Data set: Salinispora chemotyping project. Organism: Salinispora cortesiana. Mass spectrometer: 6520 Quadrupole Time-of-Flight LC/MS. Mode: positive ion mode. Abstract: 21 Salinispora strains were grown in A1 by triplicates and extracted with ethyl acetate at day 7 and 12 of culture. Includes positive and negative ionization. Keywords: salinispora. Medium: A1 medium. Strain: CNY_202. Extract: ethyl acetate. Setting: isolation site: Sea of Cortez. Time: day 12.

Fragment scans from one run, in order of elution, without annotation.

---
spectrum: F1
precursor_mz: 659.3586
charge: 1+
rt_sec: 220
mz: [106.9366,159.1510,163.0748,163.0995,177.0894,203.9236,207.0973,207.1412,283.1521,283.1875,298.8574,352.1434,531.3267]
y: [35,42,692,212,809,120,1000,64,120,57,57,35,49]

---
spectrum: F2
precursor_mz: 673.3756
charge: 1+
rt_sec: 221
mz: [177.0873,177.1286,283.1487,283.2051,283.2519,329.1927,359.2014,669.3111,669.5680,669.7391,669.9156,670.0273,673.3746]
y: [62,11,321,21,17,63,305,58,21,43,34,42,1000]

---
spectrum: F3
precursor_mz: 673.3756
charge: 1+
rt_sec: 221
mz: [177.0877,177.1250,207.0990,253.1440,282.1403,283.1512,283.2010,642.4756]
y: [1000,82,755,169,55,325,29,33]

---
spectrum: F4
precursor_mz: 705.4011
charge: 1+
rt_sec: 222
mz: [283.1114,283.1519,283.1928,284.1547,359.2050,395.2476,597.3262,627.3427,669.3934,673.3717,673.4883,674.3869]
y: [36,236,28,47,533,28,55,32,23,1000,36,66]

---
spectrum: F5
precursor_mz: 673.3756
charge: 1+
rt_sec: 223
mz: [207.0986,283.0800,283.1055,283.1519,283.7675,284.1519,284.2484,359.2021,359.2771,359.2971,360.9416]
y: [1000,325,222,825,89,354,37,394,23,28,60]

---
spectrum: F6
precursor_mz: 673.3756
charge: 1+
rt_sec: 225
mz: [121.1354,177.0977,177.1326,207.0211,283.1204,283.1439,283.3281,359.2044,361.1262,361.1511,375.1935,673.3738]
y: [24,66,12,20,165,287,27,595,32,20,113,1000]

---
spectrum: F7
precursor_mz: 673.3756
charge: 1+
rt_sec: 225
mz: [177.0845,178.0947,207.0761,207.0980,207.1588,283.1549,333.1535,345.1460,359.2059,394.8004]
y: [164,133,75,461,21,1000,21,36,130,23]

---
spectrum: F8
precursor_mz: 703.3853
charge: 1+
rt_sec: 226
mz: [207.1014,283.1505,283.2461,283.3357,284.7318,359.1634,359.2015,360.1955,369.0547,523.7786,703.3755]
y: [354,976,65,166,132,369,1000,464,120,305,147]

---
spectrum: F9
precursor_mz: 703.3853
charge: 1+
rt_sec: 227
mz: [207.1015,283.1498,283.1926,359.2018,359.9501,646.9640,674.3578,699.1687,703.3912]
y: [130,792,57,1000,173,43,217,213,665]

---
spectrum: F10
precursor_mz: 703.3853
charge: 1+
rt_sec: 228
mz: [177.0881,206.0393,207.0993,207.1613,208.7570,253.1357,253.7783,283.1585,283.2051,301.7700,303.9318]
y: [643,28,1000,50,60,296,60,241,28,44,88]

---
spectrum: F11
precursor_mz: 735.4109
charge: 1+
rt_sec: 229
mz: [247.7940,283.1536,283.2006,283.2311,308.9204,310.3226,329.6790,359.9565,360.1937,382.8345,565.8212,588.1705,603.3477,661.1489,673.3832,674.6207]
y: [23,1000,101,69,23,32,27,36,99,27,32,68,32,45,108,38]

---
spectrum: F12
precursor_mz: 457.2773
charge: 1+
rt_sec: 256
mz: [188.1335,188.1561,188.1942,193.1237,193.1501,284.2836,301.1960,349.9984,361.0204,369.9057,404.7073]
y: [1000,266,111,554,136,177,134,111,111,347,177]

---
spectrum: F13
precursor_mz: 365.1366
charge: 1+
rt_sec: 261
mz: [243.8169,244.1647,269.2683,365.1362]
y: [68,25,36,1000]

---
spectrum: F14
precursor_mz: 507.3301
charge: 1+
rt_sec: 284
mz: [155.0671,171.0625,230.1110,230.1272,381.1979,409.9322,505.5640,507.3324]
y: [86,55,101,48,24,22,110,1000]

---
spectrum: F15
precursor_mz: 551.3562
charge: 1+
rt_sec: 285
mz: [186.0854,220.2326,417.2706,465.2448,548.5443,548.7587,548.8004,551.3558]
y: [100,33,19,109,15,36,26,1000]

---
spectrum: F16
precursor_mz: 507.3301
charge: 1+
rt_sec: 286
mz: [111.0350,215.0831,507.3320]
y: [164,309,1000]

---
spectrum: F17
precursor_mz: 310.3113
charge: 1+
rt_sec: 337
mz: [100.8510,107.0842,108.1312,109.0632,109.1033,109.1246,110.9753,121.1035,125.0929,149.1327,149.1678,199.1818,222.2155,222.2563,254.2543,268.2951,292.3035]
y: [239,92,288,827,1000,175,84,144,441,949,112,281,227,73,54,727,412]

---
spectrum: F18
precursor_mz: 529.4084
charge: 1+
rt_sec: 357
mz: [195.9800,207.0969,529.4086]
y: [19,70,1000]

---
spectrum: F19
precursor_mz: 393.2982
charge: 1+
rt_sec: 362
mz: [168.1373,281.1579,282.9943,393.2979]
y: [56,218,37,1000]

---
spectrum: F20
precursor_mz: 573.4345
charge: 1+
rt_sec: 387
mz: [108.9285,146.9956,177.0864,207.0985,283.1482,283.8674,324.0642,328.1644,329.1934,330.1884,359.2050,360.2032,360.2407,393.3567,465.3068,465.3516,465.7628,465.8168,466.0578,538.8688,541.4102,541.5053,541.7969,541.8438,554.2025]
y: [36,26,163,669,827,51,29,52,359,84,837,195,36,26,187,683,55,36,135,148,1000,73,97,33,72]

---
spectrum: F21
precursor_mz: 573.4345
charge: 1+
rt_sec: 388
mz: [177.0856,177.1435,207.1008,207.1463,253.1416,283.1486,284.1544,329.1927,329.2117,359.8841,360.1020,360.2475,360.2987,371.9381,465.3594,465.4264,466.3582]
y: [1000,20,604,23,108,654,97,57,40,51,37,97,21,27,427,37,31]

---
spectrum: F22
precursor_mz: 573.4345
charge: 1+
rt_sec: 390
mz: [177.0890,207.0997,208.1015,283.1524,283.2055,283.2343,284.1548,290.2312,329.1877,377.2180,465.3529,466.3545]
y: [516,585,134,1000,44,28,90,35,33,56,97,22]
